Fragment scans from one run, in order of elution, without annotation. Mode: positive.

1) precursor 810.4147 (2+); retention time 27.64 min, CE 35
(665.8418,18%), (666.3430,14%), (679.8395,55%), (680.3413,42%), (680.8417,15%), (722.3843,13%), (736.3818,81%), (736.8824,54%),
(737.3843,20%), (787.9041,13%), (810.4148,100%), (1164.5908,26%), (1165.5955,16%), (1221.6124,12%)

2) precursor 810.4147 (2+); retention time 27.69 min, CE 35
(665.8420,27%), (666.3431,21%), (679.8396,78%), (680.3414,58%), (680.8420,22%), (722.3843,20%), (736.3818,100%), (736.8823,73%),
(737.3844,27%), (810.4148,86%), (1065.5221,16%), (1164.5908,38%), (1165.5953,24%), (1221.6124,20%)

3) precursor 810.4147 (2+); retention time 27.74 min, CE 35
(665.8420,23%), (666.3432,19%), (679.8395,71%), (680.3414,54%), (680.8417,19%), (722.3841,18%), (736.3819,100%), (736.8823,66%),
(737.3844,24%), (787.9046,16%), (810.4148,93%), (1164.5908,34%), (1165.5955,21%), (1221.6128,16%)

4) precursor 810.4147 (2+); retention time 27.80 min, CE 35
(665.8420,22%), (666.3433,18%), (679.8396,68%), (680.3413,54%), (680.8417,18%), (722.3841,16%), (736.3818,100%), (736.8823,69%),
(737.3845,24%), (787.9043,16%), (810.4148,100%), (1164.5906,33%), (1165.5950,21%), (1221.6121,15%)

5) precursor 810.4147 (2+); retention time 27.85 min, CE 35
(665.8420,33%), (666.3434,24%), (679.8397,82%), (680.3412,67%), (680.8418,25%), (722.3840,21%), (736.3818,100%), (736.8823,77%),
(737.3840,33%), (810.4148,82%), (1065.5227,19%), (1164.5907,45%), (1165.5951,28%), (1221.6125,25%)

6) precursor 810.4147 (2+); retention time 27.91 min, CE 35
(665.8419,24%), (666.3431,19%), (679.8397,71%), (680.3412,57%), (680.8419,20%), (722.3840,17%), (736.3818,100%), (736.8821,71%),
(737.3844,25%), (787.9045,15%), (810.4148,100%), (1164.5912,35%), (1165.5953,22%), (1221.6124,16%)

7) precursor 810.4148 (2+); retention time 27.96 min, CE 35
(665.8420,23%), (666.3437,19%), (679.8396,71%), (680.3413,54%), (680.8418,20%), (722.3840,17%), (736.3818,100%), (736.8823,67%),
(737.3844,25%), (787.9044,16%), (810.4148,100%), (1164.5909,34%), (1165.5952,21%), (1221.6133,16%)

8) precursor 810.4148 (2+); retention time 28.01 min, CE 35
(665.8420,24%), (666.3435,19%), (679.8397,73%), (680.3412,56%), (680.8417,20%), (722.3843,18%), (736.3818,100%), (736.8824,68%),
(737.3844,24%), (787.9047,15%), (810.4148,98%), (1164.5909,36%), (1165.5955,23%), (1221.6124,17%)

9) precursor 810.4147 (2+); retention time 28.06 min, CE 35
(665.8421,24%), (666.3431,20%), (679.8396,77%), (680.3412,57%), (680.8418,20%), (722.3840,17%), (736.3818,100%), (736.8822,71%),
(737.3843,27%), (787.9042,16%), (810.4148,100%), (1164.5906,36%), (1165.5951,22%), (1221.6122,17%)

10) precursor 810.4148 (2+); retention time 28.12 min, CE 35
(665.8421,21%), (666.3432,18%), (679.8397,66%), (680.3412,53%), (680.8419,18%), (722.3842,16%), (736.3819,91%), (736.8824,66%),
(737.3845,22%), (787.9046,15%), (810.4148,100%), (1164.5908,31%), (1165.5956,20%), (1221.6130,15%)

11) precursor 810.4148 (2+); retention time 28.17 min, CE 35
(665.8422,23%), (666.3431,20%), (679.8397,72%), (680.3413,55%), (680.8417,19%), (722.3841,17%), (722.8858,15%), (736.3819,100%),
(736.8823,69%), (737.3844,24%), (810.4148,96%), (1164.5911,35%), (1165.5950,21%), (1221.6130,16%)

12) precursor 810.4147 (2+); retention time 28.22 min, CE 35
(665.8420,28%), (666.3434,22%), (679.8396,80%), (680.3414,59%), (680.8419,23%), (722.3843,19%), (736.3818,100%), (736.8823,73%),
(737.3842,28%), (810.4148,80%), (1065.5226,16%), (1164.5911,38%), (1165.5951,25%), (1221.6124,20%)

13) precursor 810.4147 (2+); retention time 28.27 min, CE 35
(665.8420,24%), (666.3432,21%), (679.8397,72%), (680.3413,57%), (680.8419,19%), (722.3840,19%), (736.3820,100%), (736.8824,68%),
(737.3842,26%), (787.9045,16%), (810.4148,100%), (1164.5912,35%), (1165.5951,22%), (1221.6125,17%)

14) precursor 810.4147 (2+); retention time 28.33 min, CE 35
(665.8421,22%), (666.3435,18%), (679.8397,71%), (680.3412,51%), (680.8418,19%), (722.3845,16%), (736.3818,95%), (736.8824,66%),
(737.3843,24%), (787.9042,15%), (810.4148,100%), (1164.5911,33%), (1165.5956,20%), (1221.6128,16%)

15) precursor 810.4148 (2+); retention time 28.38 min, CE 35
(665.8420,35%), (666.3433,25%), (679.8397,89%), (680.3412,69%), (680.8417,27%), (722.3843,21%), (736.3819,100%), (736.8823,82%),
(737.3842,35%), (810.4148,82%), (1065.5227,20%), (1164.5911,47%), (1165.5955,30%), (1221.6123,28%)

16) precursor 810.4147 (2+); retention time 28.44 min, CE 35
(665.8420,25%), (666.3434,20%), (679.8396,76%), (680.3413,56%), (680.8419,20%), (722.3837,19%), (736.3819,100%), (736.8824,68%),
(737.3842,26%), (810.4148,86%), (1065.5226,15%), (1164.5908,36%), (1165.5952,23%), (1221.6123,18%)

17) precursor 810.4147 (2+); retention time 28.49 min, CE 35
(665.8420,28%), (666.3431,22%), (679.8397,80%), (680.3412,64%), (680.8418,22%), (722.3842,18%), (736.3818,100%), (736.8823,73%),
(737.3842,27%), (810.4148,79%), (1065.5226,16%), (1164.5911,39%), (1165.5952,25%), (1221.6125,20%)

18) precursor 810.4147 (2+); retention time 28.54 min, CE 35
(665.8420,27%), (666.3434,22%), (679.8397,80%), (680.3412,59%), (680.8419,22%), (722.3841,18%), (736.3819,100%), (736.8823,72%),
(737.3843,27%), (810.4148,94%), (1065.5225,16%), (1164.5911,39%), (1165.5956,25%), (1221.6123,20%)

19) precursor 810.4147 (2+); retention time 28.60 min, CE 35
(665.8420,32%), (666.3434,24%), (679.8397,83%), (680.3412,66%), (680.8419,23%), (722.3840,20%), (736.3819,100%), (736.8823,78%),
(737.3840,32%), (810.4148,84%), (1065.5226,19%), (1164.5911,44%), (1165.5952,27%), (1221.6124,24%)

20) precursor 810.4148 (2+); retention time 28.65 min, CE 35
(665.8420,22%), (666.3434,18%), (679.8397,67%), (680.3414,52%), (680.8422,19%), (722.3842,16%), (736.3819,95%), (736.8824,65%),
(737.3846,24%), (787.9052,15%), (810.4148,100%), (1164.5909,31%), (1165.5959,20%), (1221.6130,15%)

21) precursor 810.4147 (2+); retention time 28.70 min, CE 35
(665.8420,30%), (666.3435,24%), (679.8397,81%), (680.3415,63%), (680.8419,24%), (722.3842,21%), (736.3820,100%), (736.8823,75%),
(737.3844,29%), (810.4148,81%), (1065.5225,17%), (1164.5909,42%), (1165.5952,27%), (1221.6128,22%)

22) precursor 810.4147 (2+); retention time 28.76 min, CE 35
(665.8420,34%), (666.3434,24%), (679.8397,86%), (680.3414,67%), (680.8419,23%), (722.3842,21%), (736.3818,100%), (736.8823,79%),
(737.3842,34%), (810.4148,66%), (1065.5223,19%), (1164.5909,45%), (1165.5952,29%), (1221.6127,25%)

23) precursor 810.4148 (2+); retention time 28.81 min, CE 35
(665.8419,24%), (666.3431,19%), (679.8395,71%), (680.3414,56%), (680.8418,21%), (722.3843,18%), (736.3819,98%), (736.8824,69%),
(737.3845,25%), (787.9042,15%), (810.4148,100%), (1164.5911,34%), (1165.5947,22%), (1221.6130,17%)

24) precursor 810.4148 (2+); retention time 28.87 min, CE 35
(665.8419,26%), (666.3432,22%), (679.8396,76%), (680.3412,59%), (680.8417,21%), (722.3839,19%), (736.3818,100%), (736.8822,72%),
(737.3843,28%), (810.4148,97%), (1065.5225,16%), (1164.5908,38%), (1165.5951,25%), (1221.6122,19%)

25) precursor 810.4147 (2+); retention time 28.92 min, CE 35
(665.8420,26%), (666.3434,21%), (679.8397,78%), (680.3413,57%), (680.8416,20%), (722.3843,19%), (736.3818,100%), (736.8824,70%),
(737.3843,27%), (787.9042,16%), (810.4148,96%), (1164.5909,37%), (1165.5953,24%), (1221.6125,19%)

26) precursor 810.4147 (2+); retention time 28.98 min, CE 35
(665.8419,30%), (666.3433,24%), (679.8397,85%), (680.3414,63%), (680.8419,23%), (722.3841,20%), (736.3818,100%), (736.8824,78%),
(737.3842,31%), (810.4148,93%), (1065.5226,17%), (1164.5909,41%), (1165.5952,28%), (1221.6128,23%)

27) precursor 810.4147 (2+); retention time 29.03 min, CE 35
(665.8420,20%), (666.3433,17%), (679.8396,67%), (680.3413,50%), (680.8417,20%), (722.3839,16%), (736.3819,95%), (736.8823,65%),
(737.3843,22%), (787.9043,15%), (810.4148,100%), (1164.5906,32%), (1165.5955,21%), (1221.6127,15%)

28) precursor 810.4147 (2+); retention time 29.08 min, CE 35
(665.8420,22%), (666.3433,18%), (679.8397,68%), (680.3414,54%), (680.8421,20%), (722.3843,16%), (736.3820,97%), (736.8824,65%),
(737.3843,24%), (787.9046,15%), (810.4148,100%), (1164.5908,33%), (1165.5953,21%), (1221.6124,15%)

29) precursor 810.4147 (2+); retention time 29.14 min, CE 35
(665.8420,27%), (666.3432,21%), (679.8397,77%), (680.3413,57%), (680.8419,22%), (722.3844,19%), (736.3818,100%), (736.8823,71%),
(737.3842,27%), (787.9049,16%), (810.4148,97%), (1164.5909,38%), (1165.5953,23%), (1221.6123,19%)

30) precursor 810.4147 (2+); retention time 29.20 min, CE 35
(665.8420,23%), (666.3433,19%), (679.8396,67%), (680.3414,53%), (680.8417,18%), (722.3842,17%), (736.3818,93%), (736.8824,65%),
(737.3844,24%), (787.9046,15%), (810.4148,100%), (1164.5913,32%), (1165.5955,20%), (1221.6129,14%)

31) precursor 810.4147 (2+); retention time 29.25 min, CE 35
(665.8420,17%), (666.3432,15%), (679.8395,58%), (680.3412,44%), (680.8419,15%), (722.3839,14%), (736.3818,83%), (736.8823,55%),
(737.3845,21%), (787.9041,12%), (810.4148,100%), (1164.5911,28%), (1165.5951,17%), (1221.6124,12%)

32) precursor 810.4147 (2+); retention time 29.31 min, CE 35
(665.8420,25%), (666.3433,21%), (679.8396,74%), (680.3413,58%), (680.8417,22%), (722.3843,18%), (736.3818,100%), (736.8823,70%),
(737.3845,27%), (787.9047,16%), (810.4148,93%), (1164.5907,36%), (1165.5951,23%), (1221.6123,18%)

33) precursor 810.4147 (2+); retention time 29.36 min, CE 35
(665.8422,26%), (666.3434,22%), (679.8397,75%), (680.3414,57%), (680.8417,21%), (722.3843,18%), (736.3819,100%), (736.8824,69%),
(737.3846,26%), (787.9045,15%), (810.4148,94%), (1164.5911,37%), (1165.5950,23%), (1221.6123,18%)

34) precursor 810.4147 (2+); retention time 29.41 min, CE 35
(665.8419,29%), (666.3433,22%), (679.8396,79%), (680.3414,61%), (680.8420,21%), (722.3839,20%), (736.3818,100%), (736.8822,74%),
(737.3840,30%), (810.4148,63%), (1065.5229,17%), (1164.5908,40%), (1165.5952,26%), (1221.6128,21%)

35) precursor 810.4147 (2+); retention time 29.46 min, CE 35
(665.8419,27%), (666.3434,20%), (679.8397,76%), (680.3414,56%), (680.8419,20%), (722.3840,18%), (736.3818,100%), (736.8824,72%),
(737.3843,25%), (787.9044,16%), (810.4148,99%), (1164.5908,37%), (1165.5956,24%), (1221.6128,17%)

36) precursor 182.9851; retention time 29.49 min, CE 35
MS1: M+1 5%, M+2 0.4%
(97.9688,14%), (113.9637,3%), (141.9585,100%), (159.9691,4%)

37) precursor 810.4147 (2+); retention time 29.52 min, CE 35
(665.8421,28%), (666.3432,23%), (679.8396,81%), (680.3411,61%), (680.8420,21%), (722.3836,19%), (736.3818,100%), (736.8822,73%),
(737.3842,28%), (810.4148,75%), (1065.5226,17%), (1164.5906,40%), (1165.5953,26%), (1221.6127,20%)

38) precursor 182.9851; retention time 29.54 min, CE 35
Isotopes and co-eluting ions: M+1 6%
(97.9689,14%), (113.9639,3%), (141.9587,100%), (159.9693,4%)

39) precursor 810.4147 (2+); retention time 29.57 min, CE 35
(665.8422,24%), (666.3434,19%), (679.8396,74%), (680.3412,57%), (680.8419,21%), (722.3844,17%), (736.3819,100%), (736.8825,69%),
(737.3843,24%), (787.9047,15%), (810.4148,96%), (1164.5909,34%), (1165.5951,22%), (1221.6123,17%)

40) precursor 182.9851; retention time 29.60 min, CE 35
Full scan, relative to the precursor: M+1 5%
(97.9690,15%), (113.9640,3%), (141.9588,100%), (159.9695,4%), (182.9855,4%)

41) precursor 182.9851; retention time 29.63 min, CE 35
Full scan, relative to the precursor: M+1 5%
(97.9687,15%), (113.9637,3%), (141.9584,100%), (159.9691,4%), (182.9851,4%)

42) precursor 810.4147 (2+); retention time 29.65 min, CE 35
(665.8420,23%), (666.3433,18%), (679.8396,71%), (680.3413,54%), (680.8416,20%), (722.3835,17%), (736.3818,100%), (736.8823,70%),
(737.3842,24%), (787.9039,16%), (810.4148,99%), (1164.5908,34%), (1165.5953,21%), (1221.6132,16%)

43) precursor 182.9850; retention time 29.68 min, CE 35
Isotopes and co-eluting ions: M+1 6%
(97.9686,15%), (113.9635,3%), (141.9582,100%), (159.9689,4%), (182.9848,4%)

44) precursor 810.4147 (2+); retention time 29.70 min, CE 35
(609.2806,100%), (665.8422,21%), (666.3433,15%), (679.8398,61%), (680.3414,47%), (680.8419,16%), (722.3843,15%), (736.3820,86%),
(736.8824,62%), (737.3845,21%), (787.9046,14%), (1164.5916,29%), (1165.5952,18%), (1221.6128,13%)

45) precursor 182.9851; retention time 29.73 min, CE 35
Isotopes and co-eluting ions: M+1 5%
(97.9688,15%), (113.9637,3%), (141.9585,100%), (159.9692,4%), (182.9852,4%)

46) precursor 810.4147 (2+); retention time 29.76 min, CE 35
(609.2806,83%), (665.8424,23%), (666.3436,19%), (679.8400,73%), (680.3417,55%), (680.8419,20%), (722.3846,17%), (736.3823,100%),
(736.8829,68%), (737.3847,25%), (787.9048,15%), (1164.5917,35%), (1165.5959,22%), (1221.6134,16%)

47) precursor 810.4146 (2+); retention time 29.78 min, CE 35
(609.2806,76%), (665.8424,24%), (666.3437,19%), (679.8400,74%), (680.3416,56%), (680.8423,20%), (722.3843,17%), (736.3823,100%),
(736.8828,67%), (737.3849,25%), (787.9049,15%), (1164.5914,34%), (1165.5958,21%), (1221.6129,16%)

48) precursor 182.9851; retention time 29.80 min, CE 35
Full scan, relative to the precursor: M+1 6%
(97.9688,15%), (113.9638,3%), (141.9586,100%), (159.9693,4%), (182.9853,4%)

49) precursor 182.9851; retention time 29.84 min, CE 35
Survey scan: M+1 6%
(97.9688,15%), (113.9638,3%), (141.9585,100%), (159.9692,4%), (182.9852,4%)

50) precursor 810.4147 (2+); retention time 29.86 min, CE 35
(609.2806,100%), (665.8423,18%), (666.3433,16%), (679.8398,57%), (680.3414,44%), (680.8421,16%), (722.3842,13%), (736.3820,79%),
(736.8825,55%), (737.3846,18%), (787.9044,13%), (1164.5909,28%), (1165.5951,17%), (1221.6135,13%)

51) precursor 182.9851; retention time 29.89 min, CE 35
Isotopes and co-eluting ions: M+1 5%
(97.9688,15%), (113.9638,3%), (141.9585,100%), (159.9692,4%), (182.9852,4%)

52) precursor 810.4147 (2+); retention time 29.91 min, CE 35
(609.2806,81%), (665.8424,27%), (666.3435,23%), (679.8401,77%), (680.3418,60%), (680.8422,22%), (722.3845,19%), (736.3824,100%),
(736.8828,73%), (737.3847,27%), (1065.5236,16%), (1164.5916,37%), (1165.5959,24%), (1221.6129,19%)

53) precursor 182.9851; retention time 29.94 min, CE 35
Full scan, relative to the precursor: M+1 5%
(97.9687,15%), (113.9637,3%), (141.9584,100%), (159.9692,4%), (182.9851,4%)

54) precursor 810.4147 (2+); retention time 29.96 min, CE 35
(609.2806,86%), (665.8423,31%), (666.3437,24%), (679.8400,80%), (680.3418,61%), (680.8421,24%), (722.3845,20%), (736.3822,100%),
(736.8828,75%), (737.3846,31%), (1065.5229,18%), (1164.5914,41%), (1165.5959,26%), (1221.6130,23%)

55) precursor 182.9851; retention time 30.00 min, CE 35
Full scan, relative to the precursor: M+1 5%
(97.9688,15%), (113.9638,3%), (141.9585,100%), (159.9693,4%), (182.9852,4%)

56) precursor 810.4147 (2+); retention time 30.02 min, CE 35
(609.2806,61%), (665.8425,26%), (666.3438,21%), (679.8401,77%), (680.3418,58%), (680.8425,22%), (722.3848,18%), (736.3824,100%),
(736.8829,70%), (737.3849,27%), (1065.5237,16%), (1164.5918,38%), (1165.5961,23%), (1221.6135,19%)

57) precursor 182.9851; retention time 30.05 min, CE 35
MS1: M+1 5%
(97.9688,14%), (113.9638,3%), (141.9586,100%), (159.9692,4%)

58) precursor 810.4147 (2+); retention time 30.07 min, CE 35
(609.2806,79%), (665.8423,27%), (666.3433,23%), (679.8400,80%), (680.3417,61%), (680.8421,22%), (722.3843,19%), (722.8865,17%),
(736.3822,100%), (736.8827,72%), (737.3846,28%), (1164.5913,38%), (1165.5958,25%), (1221.6136,20%)

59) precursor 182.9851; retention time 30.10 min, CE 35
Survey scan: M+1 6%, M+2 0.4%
(97.9686,14%), (113.9635,3%), (141.9583,100%), (159.9689,4%)

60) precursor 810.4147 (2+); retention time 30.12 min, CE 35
(609.2806,100%), (665.8422,20%), (666.3432,14%), (679.8398,58%), (680.3415,42%), (680.8422,15%), (722.3843,13%), (736.3820,81%),
(736.8826,55%), (737.3845,20%), (787.9041,13%), (1164.5913,26%), (1165.5958,16%), (1221.6130,13%)

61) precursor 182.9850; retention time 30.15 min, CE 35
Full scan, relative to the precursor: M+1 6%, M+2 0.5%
(97.9688,14%), (113.9637,3%), (141.9585,100%), (159.9691,4%)

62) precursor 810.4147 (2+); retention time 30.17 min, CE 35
(609.2806,96%), (665.8423,26%), (666.3436,22%), (679.8399,74%), (680.3417,57%), (680.8422,20%), (722.3845,18%), (736.3822,100%),
(736.8828,69%), (737.3848,26%), (1065.5236,16%), (1164.5917,36%), (1165.5956,23%), (1221.6134,18%)

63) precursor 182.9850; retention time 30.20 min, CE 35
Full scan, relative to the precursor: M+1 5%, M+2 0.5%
(97.9688,15%), (113.9638,3%), (141.9585,100%), (159.9692,4%), (182.9852,4%)

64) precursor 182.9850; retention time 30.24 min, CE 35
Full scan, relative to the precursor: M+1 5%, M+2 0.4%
(97.9689,15%), (113.9639,3%), (141.9587,100%), (159.9694,4%), (182.9854,4%)

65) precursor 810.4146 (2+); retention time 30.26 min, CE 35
(609.2806,70%), (665.8423,27%), (666.3439,21%), (679.8400,76%), (680.3419,59%), (680.8424,21%), (722.3845,20%), (722.8864,15%),
(736.3823,100%), (736.8829,71%), (737.3847,28%), (1164.5918,37%), (1165.5959,24%), (1221.6133,19%)

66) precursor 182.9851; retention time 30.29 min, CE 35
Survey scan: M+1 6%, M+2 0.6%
(97.9688,15%), (113.9637,3%), (141.9585,100%), (159.9692,4%), (182.9852,4%)

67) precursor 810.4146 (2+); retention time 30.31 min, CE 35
(609.2806,75%), (665.8423,29%), (666.3436,23%), (679.8401,81%), (680.3418,59%), (680.8423,23%), (722.3848,20%), (736.3824,100%),
(736.8828,76%), (737.3848,30%), (1065.5229,18%), (1164.5916,41%), (1165.5958,26%), (1221.6132,22%)

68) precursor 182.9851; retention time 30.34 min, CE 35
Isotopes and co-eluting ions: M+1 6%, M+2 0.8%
(97.9688,15%), (113.9638,3%), (141.9585,100%), (159.9693,4%), (182.9852,4%)

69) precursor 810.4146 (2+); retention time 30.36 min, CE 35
(609.2806,90%), (665.8425,30%), (666.3439,23%), (679.8401,82%), (680.3418,65%), (680.8422,25%), (722.3846,21%), (736.3824,100%),
(736.8829,77%), (737.3848,31%), (1065.5237,18%), (1164.5918,41%), (1165.5963,27%), (1221.6134,24%)

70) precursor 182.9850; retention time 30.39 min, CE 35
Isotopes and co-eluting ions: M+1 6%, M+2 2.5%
(97.9688,15%), (113.9638,3%), (141.9585,100%), (159.9692,3%), (182.9852,5%)

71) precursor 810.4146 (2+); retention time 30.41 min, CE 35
(609.2806,100%), (665.8422,21%), (666.3433,17%), (679.8397,62%), (680.3415,47%), (680.8421,17%), (722.3843,15%), (736.3821,79%),
(736.8825,58%), (737.3845,23%), (1065.5228,13%), (1164.5912,30%), (1165.5957,19%), (1221.6124,16%)

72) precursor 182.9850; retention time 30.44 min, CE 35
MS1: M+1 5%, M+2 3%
(97.9692,15%), (113.9642,3%), (141.9590,100%), (159.9698,4%), (182.9859,4%)

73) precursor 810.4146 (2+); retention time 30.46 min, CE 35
(609.2806,94%), (665.8422,23%), (666.3434,18%), (679.8398,72%), (680.3416,55%), (680.8421,19%), (722.3842,17%), (736.3821,100%),
(736.8826,72%), (737.3848,24%), (787.9044,16%), (1164.5913,33%), (1165.5957,22%), (1221.6130,15%)

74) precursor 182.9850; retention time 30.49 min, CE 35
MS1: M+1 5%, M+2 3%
(97.9688,15%), (113.9637,3%), (141.9585,100%), (159.9692,4%)

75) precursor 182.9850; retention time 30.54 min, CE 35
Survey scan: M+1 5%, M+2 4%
(97.9688,14%), (113.9638,3%), (141.9585,100%), (159.9692,4%)

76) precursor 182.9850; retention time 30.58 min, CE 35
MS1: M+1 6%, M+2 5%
(97.9688,15%), (113.9638,3%), (141.9585,100%), (159.9692,4%), (182.9852,4%)

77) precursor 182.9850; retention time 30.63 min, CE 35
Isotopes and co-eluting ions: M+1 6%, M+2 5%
(97.9688,14%), (113.9638,3%), (141.9585,100%), (159.9692,4%), (182.9852,3%)

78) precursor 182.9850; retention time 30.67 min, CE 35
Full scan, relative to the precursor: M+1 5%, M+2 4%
(97.9688,15%), (113.9638,3%), (141.9585,100%), (159.9692,4%), (182.9852,4%)

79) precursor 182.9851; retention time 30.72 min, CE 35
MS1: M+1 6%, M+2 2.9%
(97.9688,15%), (113.9638,3%), (141.9585,100%), (159.9692,4%), (182.9852,4%)

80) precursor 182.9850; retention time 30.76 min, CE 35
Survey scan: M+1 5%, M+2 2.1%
(97.9688,14%), (113.9638,3%), (141.9585,100%), (159.9692,4%)

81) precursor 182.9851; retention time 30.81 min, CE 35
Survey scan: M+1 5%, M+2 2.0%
(97.9688,14%), (113.9638,3%), (141.9586,100%), (159.9693,4%)

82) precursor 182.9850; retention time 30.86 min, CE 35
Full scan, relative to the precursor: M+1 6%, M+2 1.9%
(97.9688,14%), (113.9637,3%), (141.9586,100%), (159.9692,5%)

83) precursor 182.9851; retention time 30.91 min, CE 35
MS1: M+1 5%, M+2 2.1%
(97.9688,14%), (113.9638,3%), (141.9586,100%), (159.9693,5%)

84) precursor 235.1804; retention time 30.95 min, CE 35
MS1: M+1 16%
(86.0964,100%), (235.1805,60%)

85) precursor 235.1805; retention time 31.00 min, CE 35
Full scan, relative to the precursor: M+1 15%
(86.0964,100%), (235.1805,51%)

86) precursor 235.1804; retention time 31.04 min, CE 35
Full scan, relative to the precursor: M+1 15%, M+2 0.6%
(86.0964,100%), (235.1805,49%)

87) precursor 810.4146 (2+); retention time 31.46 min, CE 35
(609.2806,75%), (665.8425,31%), (666.3438,24%), (679.8401,85%), (680.3418,64%), (680.8423,24%), (722.3848,21%), (736.3824,100%),
(736.8828,78%), (737.3846,32%), (1065.5234,18%), (1164.5917,43%), (1165.5961,28%), (1221.6133,23%)

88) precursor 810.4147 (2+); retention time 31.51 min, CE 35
(609.2806,62%), (665.8425,25%), (666.3434,20%), (679.8401,76%), (680.3417,58%), (680.8422,21%), (722.3845,17%), (736.3823,100%),
(736.8828,68%), (737.3847,25%), (787.9051,17%), (1164.5917,34%), (1165.5959,23%), (1221.6136,17%)

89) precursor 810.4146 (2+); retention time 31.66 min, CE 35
(609.2806,58%), (665.8428,36%), (666.3440,28%), (679.8404,93%), (680.3420,71%), (680.8425,28%), (722.3851,23%), (736.3826,100%),
(736.8831,83%), (737.3849,37%), (1065.5237,22%), (1164.5919,50%), (1165.5963,32%), (1221.6136,30%)

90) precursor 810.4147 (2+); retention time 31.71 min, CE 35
(609.2806,65%), (665.8427,28%), (666.3439,22%), (679.8401,78%), (680.3419,61%), (680.8423,23%), (722.3847,19%), (736.3824,100%),
(736.8829,73%), (737.3849,29%), (787.9051,16%), (1164.5919,38%), (1165.5962,25%), (1221.6134,20%)

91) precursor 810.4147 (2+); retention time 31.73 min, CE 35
(609.2806,100%), (665.8423,29%), (666.3436,23%), (679.8399,80%), (680.3414,62%), (680.8419,22%), (722.3845,19%), (736.3821,94%),
(736.8825,73%), (737.3844,33%), (1065.5232,17%), (1164.5913,41%), (1165.5955,26%), (1221.6134,23%)

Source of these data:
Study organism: Synechocystis sp. PCC 6803
Mass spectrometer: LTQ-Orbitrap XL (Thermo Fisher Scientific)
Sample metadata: organism: Synechocystis sp. PCC 6803; strain: PCC 6803
Study: Synechocystis sp. metabolite analysis
